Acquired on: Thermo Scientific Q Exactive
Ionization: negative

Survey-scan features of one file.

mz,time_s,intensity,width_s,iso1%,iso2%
246.041,809,1.3e5,17,-,-
293.015,809,1.1e5,23,23,21
446.118,809,6.7e4,13,-,-
293.028,809,5.7e4,24,-,-
232.924,809,4.8e4,64,-,-
161.045,809,4.8e4,14,-,-
425.123,809,4.3e4,23,-,-
376.110,810,1.2e5,17,-,-
217.835,810,8.1e4,50,-,-
144.066,810,5.1e4,91,-,-
214.833,810,4.5e4,21,-,-
112.999,810,4.3e4,78,-,-
335.062,810,4.2e4,20,-,-
116.035,811,7.2e4,32,-,-
369.993,811,5.4e4,21,-,-
100.040,811,5.2e4,20,-,-
208.934,813,1.2e5,75,-,-
201.057,813,5.3e4,26,-,-
147.030,813,4.9e4,20,-,-
196.994,814,2.7e5,71,-,-
160.025,814,1.9e5,9,-,-
215.837,814,1.8e5,54,-,-
182.009,814,1.7e5,9,-,-
94.030,814,1.6e5,9,-,-
159.023,814,8.1e4,40,-,-
332.111,814,8.0e4,7,-,-
356.171,814,7.5e4,39,-,-
286.042,814,5.6e4,26,-,-
131.071,814,5.3e4,145,-,-
129.019,814,5.1e4,17,-,-
293.019,814,4.4e4,20,-,-
195.088,816,3.0e5,7,-,-
199.055,816,5.5e4,11,-,-
145.098,816,4.4e4,112,-,-
229.009,816,4.1e4,142,-,-
119.057,816,4.0e4,11,-,-
118.092,817,2.7e5,11,-,-
247.990,817,1.0e5,39,-,-
221.030,817,7.7e4,37,-,-
224.165,817,7.0e4,92,-,-
286.102,819,2.2e5,10,-,-
334.177,819,1.5e5,11,24,-
472.207,819,8.0e4,20,-,-
156.028,819,6.7e4,13,-,-
116.035,819,6.4e4,47,-,-
167.043,819,4.5e4,11,-,-
249.986,819,4.0e4,13,-,-
127.051,820,2.0e5,11,-,-
230.039,820,1.6e5,10,-,-
227.065,820,1.2e5,11,-,-
309.068,820,7.3e4,10,-,-
319.027,820,5.4e4,10,-,-
193.035,820,4.7e4,9,-,-
331.145,820,4.4e4,10,-,-
128.035,821,4.2e5,11,8,5
155.975,821,1.2e5,21,-,-
287.086,821,5.7e4,9,-,-
74.988,821,4.5e4,60,-,-
135.030,821,4.0e4,34,-,-
102.056,823,2.7e5,10,-,-
217.976,823,2.3e5,21,-,-
242.097,823,2.1e5,18,-,-
168.028,823,1.2e5,10,-,-
74.045,823,1.0e5,9,-,-
94.972,823,9.7e4,95,-,-
136.892,823,7.2e4,7,-,-
250.031,823,4.9e4,9,-,-
231.023,823,4.6e4,10,-,-
173.056,823,4.1e4,6,-,-
173.986,824,1.6e5,21,-,-
462.114,824,1.4e5,9,-,-
100.933,826,1.9e5,21,-,-
290.119,827,3.3e5,13,-,-
272.086,827,8.3e4,13,-,-
279.000,827,6.3e4,39,-,-
389.126,827,5.8e4,17,-,-
130.060,827,5.7e4,143,-,-
245.075,829,4.4e5,13,7,-
189.013,829,4.4e5,11,-,-
320.047,829,2.9e5,39,-,-
316.116,829,2.6e5,7,-,-
116.921,829,1.9e5,20,-,-
113.926,829,9.3e4,20,-,-
242.080,829,7.1e4,7,-,-
237.956,829,6.6e4,18,-,-
262.024,829,5.7e4,13,-,-
191.068,829,5.1e4,9,-,-
267.057,829,4.9e4,11,-,-
327.078,829,4.0e4,10,-,-
300.193,830,4.5e5,17,15,-
234.958,830,1.3e5,17,-,-
144.027,830,7.0e4,11,-,-
105.032,830,5.1e4,13,-,-
231.059,831,3.8e5,10,8,-
237.953,831,3.8e5,18,10,-
186.038,831,3.5e5,13,-,-
104.069,831,2.0e5,16,-,-
285.001,831,1.9e5,21,12,-
214.048,831,1.4e5,7,-,-
458.191,831,1.2e5,10,-,-
